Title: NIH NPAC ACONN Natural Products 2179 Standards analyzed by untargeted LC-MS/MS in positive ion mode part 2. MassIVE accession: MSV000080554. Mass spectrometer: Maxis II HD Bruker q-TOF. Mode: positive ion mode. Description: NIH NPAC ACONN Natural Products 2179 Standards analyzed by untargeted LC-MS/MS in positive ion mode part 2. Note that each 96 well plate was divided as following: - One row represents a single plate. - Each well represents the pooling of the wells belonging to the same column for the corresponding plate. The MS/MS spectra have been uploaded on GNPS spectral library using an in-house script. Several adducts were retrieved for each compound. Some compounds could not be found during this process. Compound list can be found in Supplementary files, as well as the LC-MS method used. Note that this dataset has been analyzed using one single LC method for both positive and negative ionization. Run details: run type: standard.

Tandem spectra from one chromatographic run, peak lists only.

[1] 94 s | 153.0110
strong (>30%): 97.0085 140.9806 78.9950 141.0169 101.0151 79.0212 109.0117
medium (5-30%): 150.9688 118.0179 104.9957 110.0220 123.9796 108.9890 127.0013 88.9952 139.0016 125.0013 100.0095 72.9329 90.9492 100.9449 106.9746

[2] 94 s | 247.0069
strong (>30%): 159.0089 187.0014 186.9292 143.0103
medium (5-30%): 143.9826 168.9914 168.9181 153.8945 171.9031 125.0009 108.9151 140.9975 189.9138 127.9879 90.9021
weak (<5%): 161.9983 126.9235 157.0108 125.9745 160.0199 116.9886 142.9776

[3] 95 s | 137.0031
strong (>30%): 95.9986 86.9921 95.0088 86.0026 77.9878 104.0138
medium (5-30%): 125.0133 89.0679 108.9802 109.1250 107.9904 116.0072 97.0010 100.9826 70.9969 87.9947 81.0252 95.1125 76.9916
weak (<5%): 87.9269 109.9897 88.0944

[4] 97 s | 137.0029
strong (>30%): 95.0100 86.9918 95.9985
medium (5-30%): 86.0040 97.0019 104.0126 87.9943 71.0075 98.9984 116.0059 77.9889 108.0073 78.9943 125.0124 92.9837
weak (<5%): 87.9263 134.9801 108.9965 129.0101

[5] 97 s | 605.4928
strong (>30%): 170.9585 152.9478 545.4858
medium (5-30%): 188.9693 155.9340 575.4938 545.9841 536.4809 546.4901 247.9329 250.9054 172.9536 319.9290 565.9645 566.4814 153.9475 321.9280 137.9241 150.9506 575.4424 527.4887 556.9848

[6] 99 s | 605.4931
strong (>30%): 170.9589 545.4895 152.9472
medium (5-30%): 545.9868 188.9680 546.4871 155.9357 168.9620 150.9494 575.4912 137.9218 565.9609 247.9360 536.4868 544.4901 285.0401 152.9992 287.0464 173.9435 175.9887 433.9649 154.9952

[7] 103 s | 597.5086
strong (>30%): 528.4966 519.4917
medium (5-30%): 172.9961 529.0056 154.9878 453.9502 520.2478 519.9887 537.4901 545.4837 529.4958 95.0084 321.9297 451.4969 472.4909 170.9575 339.9388 136.9755 132.9283 538.4962 188.9771 173.9468

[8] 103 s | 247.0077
strong (>30%): 159.0069 187.0020 171.9050 168.9921 143.0124 153.8934
medium (5-30%): 186.9291 143.9824 90.9043 125.0007 168.9196 189.9106 140.9975 99.0033 173.9013 108.9138 126.9255 204.9412
weak (<5%): 97.0109 188.0055 81.0693 144.9353

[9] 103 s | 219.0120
strong (>30%): 159.0078 143.9844
medium (5-30%): 158.9531 125.9726 122.9854 140.9975 80.9914 161.9995
weak (<5%): 95.0168 97.0077 107.9593 157.0111 161.0044 115.9287 91.0568 88.9903 129.9699 177.0133 79.0066 213.9596 179.9588 143.9322

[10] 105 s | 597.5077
strong (>30%): 528.4939
medium (5-30%): 528.9935 519.4902 529.0160 507.4966 154.9850 95.0080 537.5038 545.4812 342.8863 427.1177 136.9767 565.9695 353.0347 508.0048 519.4036 529.5194 341.9200 117.9299 498.4868 499.4779 173.0002

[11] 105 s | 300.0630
strong (>30%): 195.0007 98.9753 176.9910 189.0535 116.9858 147.0459 119.0498 134.9986 231.0540 129.0362
medium (5-30%): 171.0061 222.0484 179.0077 91.0527 281.0309 150.9548 153.0102 207.0674 164.9659 185.0423 84.9573 162.0365

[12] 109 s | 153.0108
strong (>30%): 97.0066 141.0146 140.9813 101.0155
medium (5-30%): 110.0176 123.0090 78.9952 109.0122 122.9698 72.9370 88.9614 141.9839 108.9875 106.9949 101.1262 118.9861 114.9962 118.0148 132.0205 143.9759 115.0167 98.0117

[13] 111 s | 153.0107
strong (>30%): 97.0069 141.0162
medium (5-30%): 101.0133 110.0197 140.9818 79.0198 78.9934 109.0113 104.9961 108.9900 123.0082 150.9653 122.9711 74.9290 132.0185 123.9849 100.0064 104.9614 118.0191 123.1370 117.9228 127.0195

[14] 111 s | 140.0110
strong (>30%): 97.0053 99.0035 78.9964 124.9647 110.0096
medium (5-30%): 122.9709 134.9634 108.9911 110.9870 106.9935 125.9564 81.9985 80.0214 106.9543 117.0104 80.9896 89.0062 101.9946 120.9894 104.9711

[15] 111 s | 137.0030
strong (>30%): 95.0093 95.9989 86.9917 104.0151
medium (5-30%): 86.0036 77.9858 116.0064 97.0047 125.0093 76.9983 102.9502 87.9981 87.0117 71.0071
weak (<5%): 107.0671 94.0407 105.0118 95.0581 120.9634 78.0613 101.0093 78.0126

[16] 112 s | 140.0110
strong (>30%): 99.0051 97.0077
medium (5-30%): 124.9646 78.9979 108.9987 101.9932 118.9955 122.9737 119.0161 102.9858 106.9554 104.9550 125.0020 125.9589 96.9051 96.0413 120.9852 75.9708 118.0138 105.9462 117.0168 88.9915

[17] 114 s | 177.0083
strong (>30%): 95.0090 104.0146 96.0050 86.0028 116.0075
medium (5-30%): 117.0051 125.0125 97.0040 105.0132 86.9988 76.9978 108.9944 147.0062 126.0084 174.9869 146.0081
weak (<5%): 117.9992 127.0066 91.0534 78.9950 98.0024 107.0036

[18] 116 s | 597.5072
strong (>30%): 528.4993
medium (5-30%): 519.4904 529.4905 154.9841 136.9758 528.9924 395.4843 519.9932 565.9557 566.9595 442.4958 463.4805 521.0195 172.9967 507.5043 507.2258 339.9434 537.5065 519.7059 528.4339 538.0028 299.9335

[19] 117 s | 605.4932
strong (>30%): 545.4864 170.9577 152.9471
medium (5-30%): 188.9677 545.9802 565.9648 575.4837 155.9371 173.9400 566.4876 489.4837 536.4832 576.0059 137.9256 144.9884 171.9620 168.9629 172.9549 544.9943 234.9655 555.5073 135.9292

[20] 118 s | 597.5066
strong (>30%): 528.4972
medium (5-30%): 395.4845 519.4912 537.5131 528.9865 545.4836 565.9746 170.9604 507.5051 519.9841 451.9295 433.9360 498.4997 321.9309 154.9854 529.4906 342.9191 453.9489 85.0288 245.9361 95.0094
weak (<5%): 134.0365

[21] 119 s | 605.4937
strong (>30%): 545.4890 170.9580 152.9481
medium (5-30%): 155.9330 575.4957 247.9325 188.9698 565.9705 150.9486 489.4868 536.4777 137.9232 153.9496 545.9940 168.9631 171.9593 321.9326
weak (<5%): 173.9467 566.9902 544.4960 557.0823 330.9575

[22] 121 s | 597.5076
strong (>30%): 528.4941 216.1244
medium (5-30%): 519.4934 528.9974 154.9839 529.5005 507.5042 537.5048 451.4966 172.9935 545.9597 442.4939 498.4989 159.0665 123.1169 519.9896 433.9497 150.9690 565.9673 245.1595 84.0788 508.5110

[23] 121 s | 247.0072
strong (>30%): 159.0072 187.0025 186.9281 171.9043 143.0129 153.8941 168.9927
medium (5-30%): 168.9177 143.9843 140.9975 125.0015 90.9049 99.0067 177.0193 125.9714
weak (<5%): 108.9119 189.9175 204.9358 109.9771 79.0189 187.9237 104.9761

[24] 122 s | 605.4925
strong (>30%): 170.9574 545.4877 152.9471
medium (5-30%): 188.9700 575.4920 155.9361 137.9246 545.9845 566.9520 536.4843 171.9580 546.4909 536.9887 565.9540 544.4785 454.9629 489.4872 490.4781 321.9341 153.9520 175.9846 466.9853

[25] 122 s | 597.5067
strong (>30%): 528.4991 519.4901
medium (5-30%): 528.9985 170.9597 102.0928 216.1217 498.9990 538.0026 545.9532 136.9785 451.4922 172.9965 565.9658 507.5056 537.5123 545.4849 152.9520 498.4959 498.2085 451.9414 166.1661 458.4930

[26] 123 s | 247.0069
strong (>30%): 159.0072 187.0041 143.0134 186.9281 171.9048 143.9847 168.9189 153.8960
medium (5-30%): 168.9921 125.0017 140.9983 189.9140 90.9027 108.9137 125.9726
weak (<5%): 161.9996 204.9404 105.9642 97.0068 167.0000 171.9795 142.9795

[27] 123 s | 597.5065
strong (>30%): 528.4995
medium (5-30%): 565.9628 519.4929 102.0916 442.4949 154.9845 216.1252 528.9973 537.5046 451.4989 170.9581 136.9736 498.4951 472.9986 545.4802 385.2686 298.2036 152.9434 172.9974 472.4900 128.1072 520.0084

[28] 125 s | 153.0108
strong (>30%): 97.0087 141.9880
medium (5-30%): 109.0132 140.9800 110.0198 141.0162 118.0163 78.9957 123.0094 101.0151 139.0020 108.9913 104.9935 90.9799 79.0195
weak (<5%): 102.0131 142.9935 87.9077 114.9958 93.0142 72.9945 120.9940

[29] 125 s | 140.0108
strong (>30%): 97.0070 99.0036 78.9934
medium (5-30%): 117.0142 122.9811 90.9847 80.9938 125.9845 123.9805 131.9956 81.0141 110.0089 126.9827 88.0071 105.9955 115.0183 124.9678 135.9699 125.9675
weak (<5%): 86.9914 95.9643 79.9831

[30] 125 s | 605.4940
strong (>30%): 170.9582 545.4879 152.9482 155.9339
medium (5-30%): 188.9725 575.4839 545.9959 137.9289 168.9622 247.9383 173.9446 536.4862 566.4840 565.9530 489.4698 321.9254 342.9123 185.9522 453.9486 172.9587 150.9457 153.9482

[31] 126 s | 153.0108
strong (>30%): 97.0078 141.0182 78.9953 140.9792 108.9893 101.0129
medium (5-30%): 110.0207 104.9944 141.9887 122.9692 79.0187 132.0169 139.0016 129.9146 115.0187 102.0149 100.0093 125.9536 140.0085 88.9640 110.9954 123.0483

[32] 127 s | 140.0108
strong (>30%): 99.0032 97.0085 78.9962 124.9655
medium (5-30%): 117.0021 80.9935 125.9716 119.0130 122.9718 127.9538 88.9915 119.9924 106.9560 115.0166 133.9941 110.0093 124.9374 123.9923 79.0210 124.9995
weak (<5%): 135.9669 95.9783

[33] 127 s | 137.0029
strong (>30%): 95.9993 95.0092 86.9925 104.0142 116.0055
medium (5-30%): 77.9866 86.0022 87.9266 76.9931 125.0104 108.0130
weak (<5%): 99.0292 94.9820 78.9793 105.0189 97.0018 87.9972 90.0007 105.0027 115.0183 107.9888 106.9997

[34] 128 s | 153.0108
strong (>30%): 97.0075 101.0141 78.9956 141.0176 104.9957 140.9777 110.0188 108.9899 90.9486
medium (5-30%): 79.0187 118.0197 90.9793 141.9845 88.9902 109.0118 139.0029 123.0095 124.9892 106.9921 100.0063 110.9971 125.9980

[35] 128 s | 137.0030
strong (>30%): 86.9919 95.0085 95.9981 104.0148 86.0022 77.9872
medium (5-30%): 116.0053 97.0039 125.0104 87.9946 78.9954 105.0072 108.0148
weak (<5%): 88.9875 108.0004 85.9316 102.9547 118.9464 76.9973 78.0086 95.0725 99.0020

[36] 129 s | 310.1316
strong (>30%): 310.1280 224.0916
medium (5-30%): 164.0695 278.1060 95.0488 172.9537 190.9658 146.0618 105.0466 264.1299 132.0446 87.0424 292.1252 74.9264 118.0657 134.0664 192.0680 148.0779 174.0560 250.9661 156.0680 76.9269

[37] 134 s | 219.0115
strong (>30%): 159.0072 143.9839
medium (5-30%): 140.9963 158.9523 201.0048 160.0098 140.0071 145.9786 125.9749
weak (<5%): 143.9267 122.9829 134.9805 161.9955 126.9653 134.9581 161.0050 99.0087 127.9677 134.0150 106.0293 128.0626 79.0231

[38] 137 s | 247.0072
strong (>30%): 171.9055 159.0081 186.9286 143.0132 187.0031 143.9825 168.9929
medium (5-30%): 168.9192 90.9022 153.8954 125.0001 189.9166 140.9967 108.9134 126.9245 99.0055 80.9935 204.9406 158.9831 109.9747 172.9048
weak (<5%): 125.9720

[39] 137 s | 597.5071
strong (>30%): 528.4954
medium (5-30%): 519.4952 529.0071 136.9779 170.9600 507.4952 498.4922 154.9854 520.0120 565.9734 451.4959 545.9521 464.4971 152.9499 321.9318 520.4879 442.4805 319.9369
weak (<5%): 545.4871 247.9354 519.7303 395.9911

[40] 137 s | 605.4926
strong (>30%): 545.4890 170.9588 152.9487
medium (5-30%): 545.9907 153.9453 173.9459 575.4954 536.4866 565.9691 150.9483 168.9611 566.4844 155.9880 172.9612 489.5042 431.9792 188.9692 544.9901 575.9678 575.4253 566.9497 590.3674

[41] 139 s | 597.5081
strong (>30%): 528.4990
medium (5-30%): 519.4855 528.9993 170.9587 498.4901 507.4954 519.7538 188.9733 152.9494 247.9351 319.9315 529.5187
weak (<5%): 451.4898 136.9752 565.9644 172.9958 175.9876 154.9852 454.9368 442.9857 528.7346 145.0080

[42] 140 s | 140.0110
strong (>30%): 97.0077 99.0041
medium (5-30%): 117.0100 124.9710 110.0099 78.9947 80.9912 118.9952 98.0955 101.9921 78.9574 127.9535 88.9892
weak (<5%): 106.9772 108.9992

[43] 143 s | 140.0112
strong (>30%): 97.0067 99.0041
medium (5-30%): 80.9928 119.0146 124.9680 78.9988 117.0135 125.0026 108.0106 110.0114 106.9553 96.9226 95.9982 118.9905 107.9677 79.0178 108.9972 100.0647 88.9909 102.9922 102.9813 109.0126

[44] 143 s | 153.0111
strong (>30%): 97.0075 141.0175 140.9816
medium (5-30%): 101.0147 78.9937 104.9965 109.0136 141.9934 108.9908 118.0216 123.0110 79.0196 110.0176 77.0217 132.0173 90.9764 109.8625 123.9333 90.9488 137.9279 100.0065
weak (<5%): 102.9395

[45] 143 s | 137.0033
strong (>30%): 95.9984 86.9922 95.0095 104.0139
medium (5-30%): 86.0019 77.9885 116.0066 125.0134 97.0030 87.9960 76.9965
weak (<5%): 120.9656 88.9373 74.0139 87.9303 78.9856 87.0775 107.0029 100.9403 108.0112 90.9615 86.1022

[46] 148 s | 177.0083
strong (>30%): 95.0093 104.0148 86.0022
medium (5-30%): 96.0066 116.0054 86.9991 125.0111 97.0051 117.0046 147.0059 105.0134 126.0090 117.9992 108.9965
weak (<5%): 77.9863 99.9887 87.9951 91.0524 107.9972 76.9955 146.0088 78.9846

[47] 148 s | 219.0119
strong (>30%): 159.0074
medium (5-30%): 143.9826 219.0113 145.9817 140.9968 158.9560
weak (<5%): 123.0851 81.0037 97.0052 122.9872 99.0011 120.0245 80.9897 163.8871 79.9409 120.0592 123.9937 83.0850 200.9974 215.0230 161.0011 134.9619

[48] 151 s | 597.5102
strong (>30%): 528.4962 528.9949
medium (5-30%): 537.5036 498.4888 519.4962 451.4938 545.4912 172.9946 453.9636 529.4962 170.9596 95.0129 545.9543 454.9350 85.0313 176.0090 254.9727 247.9327 565.9458 136.9792 452.0016 522.3031

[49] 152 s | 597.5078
strong (>30%): 528.4963 519.4908
medium (5-30%): 537.5031 136.9745 545.9639 528.9978 172.9966 451.5024 498.4880 507.5082 188.9742 170.9597 152.9439 565.9650 329.1092 404.4881 507.9822 424.9799 454.6869 519.7028 154.9855
weak (<5%): 168.9779

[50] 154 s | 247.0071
strong (>30%): 186.9277 187.0020 159.0072 171.9053 143.0132 143.9833 168.9169 189.9162 140.9965 125.0024
medium (5-30%): 168.9937 153.8945 90.9037 108.9146 204.9389 126.9232 109.9746
weak (<5%): 142.9823 125.9772 97.0071 118.9093 125.9206

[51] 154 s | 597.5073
strong (>30%): 528.4978 528.9932 507.5085
medium (5-30%): 519.4705 537.5027 154.9841 172.9985 545.4928 404.4925 565.9653 529.4764 545.9600 136.9731 529.5024 139.1059 453.9594 472.4839 214.9866 540.5193 95.0092 249.9312 538.0032

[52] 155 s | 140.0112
strong (>30%): 99.0023 97.0078 124.9650
medium (5-30%): 101.9937 78.9972 79.0191 106.9551 126.9881 117.0156 111.9951 110.0124 80.9907 118.9968 119.0207 122.9627 128.9736 124.9977 96.9871

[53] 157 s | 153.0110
strong (>30%): 97.0066 78.9926 140.9796 101.0124 110.0200 104.9960 123.0084 108.9931 79.0195
medium (5-30%): 138.9991 141.0186 143.0004 109.0102 72.8784 72.9365 102.0040 132.0158 110.9901 122.9757 118.0202 87.9035 137.9241

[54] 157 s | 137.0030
strong (>30%): 95.0094 95.9981 86.9922 104.0137 86.0028
medium (5-30%): 116.0075 77.9874 125.0102 97.0020
weak (<5%): 120.9656 117.0013 87.0900 102.9536 94.9746 73.9844 99.0052 78.9776 80.0102 108.0102 98.9811 118.0020 90.9480

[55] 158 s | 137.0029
strong (>30%): 86.9923 95.9993 95.0092 104.0142
medium (5-30%): 86.0013 77.9854 116.0057 87.9934 118.9934 96.9996
weak (<5%): 100.0038 125.9965 105.0133 87.9288 103.9787 109.0058 100.9330 78.0132 70.9762 125.0092 100.9813 86.9224

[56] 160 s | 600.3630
strong (>30%): 271.2267 253.2170 289.2382 235.2071 217.1969
medium (5-30%): 83.0843 133.1008 147.1112 111.1187 95.0850 121.1004 97.1003 135.1168 123.0816 151.1447 147.0430 85.0257 149.1343 165.1279 119.0877 155.1445 123.1172

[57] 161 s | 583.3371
strong (>30%): 253.2166 271.2273 235.2050
medium (5-30%): 95.0851 135.1176 109.1018 217.1967 289.2375 111.1180 97.1015 81.0679 121.0995 147.1198 137.1332 133.1013 272.2308 153.1295 119.0872 107.0868 254.2208 236.2099 175.1519

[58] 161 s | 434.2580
strong (>30%): 124.0403 434.2549
medium (5-30%): 81.0687 93.0695 135.1181 95.0843 125.0453
weak (<5%): 107.0850 91.0529 105.0685 119.0868 119.0647 221.1554 97.1011 77.0349 83.0911 161.1306 239.0779 149.0979 153.1389 96.0433 83.0518

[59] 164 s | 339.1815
strong (>30%): 339.1790 203.0530
medium (5-30%): 201.0374
weak (<5%): 293.2071 197.9764 152.9514 133.1048 182.9090 121.1025 81.0669 271.0937 203.1102 123.9552 148.0769 235.0992 219.0538 179.0397 202.0426 254.9966 184.9359 279.1384 167.8805

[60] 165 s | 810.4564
strong (>30%): 373.1518 415.1658 355.1469
medium (5-30%): 81.0696 177.0080 219.0178 200.0462 237.0297 137.1348 158.9976 279.0392 374.1567 336.1704 268.1106 339.0596 416.1651 494.2626 95.0866 671.3334 375.1590 153.0066
weak (<5%): 171.0005
